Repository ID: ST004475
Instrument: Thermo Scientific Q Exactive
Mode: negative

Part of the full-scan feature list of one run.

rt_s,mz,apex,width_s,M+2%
460,306.077,1.4e6,55,-
465,114.936,1.2e6,87,-
465,148.906,5.5e5,143,-
471,146.908,1.2e6,139,-
476,132.030,5.7e5,33,-
478,160.061,4.1e5,16,-
482,121.031,1.8e6,3,-
483,155.874,7.3e5,92,-
487,121.030,2.2e6,4,-
489,140.963,3.7e5,3,-
491,121.030,2.3e6,11,-
494,171.958,1.1e6,176,-
494,141.070,3.9e5,5,-
496,173.956,5.1e5,159,-
496,121.030,2.2e6,8,-
496,214.833,5.4e5,97,-
497,123.902,1.2e7,163,79
497,223.798,9.9e5,87,-
497,221.800,7.0e5,90,-
497,140.964,3.8e5,5,-
497,127.897,1.7e6,162,-
497,212.835,5.4e5,100,-
500,114.936,1.0e6,5,-
500,225.796,4.2e5,87,-
500,140.963,4.0e5,4,-
500,141.070,3.7e5,5,-
503,224.803,4.3e5,104,-
503,141.070,3.9e5,10,-
505,96.960,7.2e6,7,-
505,140.963,3.9e5,5,-
509,121.030,2.3e6,29,-
509,140.964,3.8e5,3,-
509,114.936,9.0e5,3,-
516,121.031,2.2e6,13,1
519,382.550,5.0e5,8,-
521,171.006,3.9e5,9,-
524,662.102,8.9e5,10,4
530,217.003,2.1e6,58,-
533,158.939,7.6e5,20,-
534,121.031,2.1e6,21,-
536,173.009,1.2e6,7,-
536,129.019,4.0e5,19,-
537,121.031,1.6e6,4,-
537,565.048,6.4e5,8,4
538,99.926,8.8e5,21,-
538,143.916,7.9e5,19,-
546,215.838,5.1e5,128,-
547,114.936,1.2e6,100,-
547,275.125,5.1e5,7,-
547,116.935,5.1e5,235,-
552,147.030,5.8e5,35,-
554,426.022,6.2e5,13,-
558,252.486,5.4e5,5,-
571,191.020,6.6e6,7,1
571,111.009,5.1e5,7,-
572,97.000,5.3e5,2,-
573,96.961,1.1e6,4,-
573,88.988,7.7e5,33,-
574,96.939,7.3e5,4,-
575,116.929,2.2e6,14,-
575,96.961,1.4e6,2,-
575,158.939,8.8e5,15,72
575,97.000,8.6e5,4,-
576,196.895,4.5e6,12,-
576,197.895,4.9e5,13,-
577,97.000,7.8e5,3,-
577,116.072,5.3e5,5,-
578,216.928,6.9e5,43,-
579,96.970,6.6e7,29,-
579,194.946,6.1e6,21,-
579,371.538,1.9e6,6,-
579,292.923,1.3e6,20,-
579,78.959,1.5e7,30,-
579,98.974,5.9e5,30,-
580,178.973,1.2e6,48,-
580,97.000,1.0e6,4,-
581,176.936,2.9e6,21,-
581,579.027,2.0e6,6,4
581,289.010,7.3e5,6,-
581,402.995,3.9e5,6,-
582,96.939,9.9e5,6,-
586,505.988,3.6e6,12,2
586,97.000,9.0e5,3,-
586,426.022,5.7e5,11,-
586,96.939,7.7e5,4,-
590,97.000,7.5e5,5,-
593,96.939,5.9e5,4,-
595,96.939,6.3e5,4,-
601,96.939,5.0e5,4,-
603,96.939,5.1e5,11,-
604,97.000,4.6e5,2,-
609,121.030,2.3e6,4,1
610,97.000,3.9e5,2,-
614,126.905,5.8e5,4,-
616,242.080,3.5e6,31,-
616,168.043,1.9e6,30,-
616,114.936,7.8e5,5,-
617,280.036,4.1e5,22,-
623,114.936,8.1e5,7,-
627,131.083,5.4e5,47,-
628,114.936,9.6e5,5,-
628,121.030,2.1e6,10,-
628,611.145,5.3e5,12,-
628,333.029,4.0e5,12,-
630,132.868,6.2e5,37,-
630,667.064,5.9e5,11,-
630,103.957,4.5e5,55,-
633,121.031,1.6e6,22,-
633,114.936,9.5e5,18,-
646,126.905,6.3e5,30,-
650,126.905,6.1e5,7,-
652,114.936,5.9e5,216,-
654,125.900,1.7e6,5,-
659,126.905,6.6e5,27,-
665,125.900,1.6e6,11,-
670,125.900,1.5e6,3,-
672,125.900,1.4e6,16,-
679,121.031,7.5e5,14,-
686,145.098,1.4e6,42,-
687,125.900,1.4e6,8,-
689,121.031,7.5e5,9,-
716,121.030,3.3e6,12,-
748,125.900,1.7e6,9,-
753,126.905,6.9e5,70,-
754,126.905,6.9e5,5,-
758,105.990,2.1e6,359,-
759,146.966,4.3e5,124,-
763,125.900,1.9e6,23,-
763,126.905,7.4e5,9,-
769,126.905,6.8e5,9,-
774,147.030,6.9e5,27,-
774,103.004,3.7e5,22,-
778,88.988,4.8e5,17,-
779,96.960,6.2e5,11,-
782,191.020,1.0e6,21,-
782,121.031,9.1e5,12,-
784,116.929,6.6e5,22,-
786,125.900,5.4e5,6,-
793,125.900,6.4e5,6,-
798,125.900,5.8e5,14,-
809,121.030,3.9e6,6,-
810,125.900,4.2e5,4,-
812,121.031,3.9e6,6,-
814,125.900,4.3e5,6,-
819,125.900,4.7e5,6,-
822,125.900,5.1e5,13,-
822,134.047,9.0e5,4,1
823,121.031,4.2e6,16,-
835,119.035,2.3e7,3,1
835,89.024,3.5e6,3,-
835,75.008,2.4e6,3,-
835,98.025,9.1e5,3,-
835,103.040,7.7e5,3,-
835,111.020,6.3e5,3,-
835,116.036,3.8e5,3,-
835,117.056,3.7e5,3,-
836,125.900,4.6e5,17,-
837,121.031,6.4e6,9,-
852,121.030,3.9e6,3,-
852,134.047,1.4e6,2,-
852,130.087,1.3e6,3,-
852,116.072,1.1e6,3,-
852,125.900,4.6e5,5,-
854,121.031,3.2e6,8,-
860,125.900,4.7e5,4,-
868,125.900,4.5e5,8,-
871,125.900,3.9e5,6,-
873,134.047,1.9e6,2,-
873,130.087,1.1e6,3,-
873,116.072,8.5e5,3,-
882,114.936,4.3e5,42,-
898,121.031,5.8e5,8,-
920,120.038,8.0e5,2,-
920,98.025,5.7e5,2,-
926,121.031,7.6e5,4,-
927,126.905,7.8e5,152,-
928,134.047,1.8e6,5,-
928,129.056,8.1e5,27,-
928,116.072,7.6e5,12,-
928,111.020,5.6e5,2,-
928,121.031,5.6e6,11,-
931,125.900,1.5e6,3,-
932,96.960,3.9e5,10,-
933,147.030,8.9e5,18,-
933,133.014,5.8e5,15,-
933,116.929,6.8e5,12,-
934,88.988,5.0e5,10,-
934,191.020,3.6e6,10,1
934,196.895,4.4e5,5,-
934,96.960,4.1e5,2,-
934,216.928,3.8e5,13,-
935,119.035,2.5e7,2,11
935,89.024,2.8e6,2,-
935,120.035,2.6e6,2,8
935,75.008,1.8e6,2,-
935,134.047,1.7e6,7,-
935,130.087,1.1e6,7,-
935,103.040,8.8e5,2,-
935,125.900,6.5e5,13,-
935,111.020,6.1e5,2,-
935,98.025,6.0e5,2,-
935,117.056,3.7e5,2,-
936,176.936,4.0e5,9,-
936,96.970,1.9e7,16,-
936,78.959,3.9e6,16,-
936,194.946,9.9e5,9,-
936,114.936,5.9e5,61,-
939,121.031,7.0e6,2,-
943,121.031,5.9e6,4,-
949,121.031,4.9e6,10,-
961,121.031,2.5e6,4,-
962,121.031,4.6e6,9,-
973,121.031,1.0e7,4,1
973,134.047,2.0e6,5,1
973,389.291,6.4e5,7,-
987,121.031,6.6e6,14,-
996,134.047,1.7e6,4,-
997,121.031,1.2e7,2,1
997,120.035,2.2e6,2,9
1003,111.020,4.0e5,4,-
1010,121.031,6.4e6,9,-
1018,119.035,1.4e7,2,-
1018,121.031,1.2e7,2,1
1018,120.035,2.2e6,2,9
1018,134.047,1.8e6,5,1
1018,111.020,4.6e5,2,-
1023,121.030,4.1e6,5,-
1030,121.031,1.0e7,2,1
1030,120.035,1.9e6,2,9
1030,134.047,1.7e6,2,-
1043,121.031,1.1e7,4,1
1043,120.035,2.1e6,2,-
1043,111.020,4.0e5,4,-
1050,194.906,4.7e5,65,-
1053,121.030,4.8e6,7,-
1053,134.047,2.3e6,4,1
1053,111.020,3.7e5,5,-
1069,121.031,1.1e7,4,1
1069,120.035,2.1e6,4,-
1074,156.001,3.8e5,204,-
1075,155.002,7.4e6,201,-
1077,94.981,4.1e6,164,-
1078,121.030,3.4e6,3,-
1080,172.958,4.1e5,102,-
1110,86.000,5.1e5,52,-
1189,121.030,1.8e6,12,-
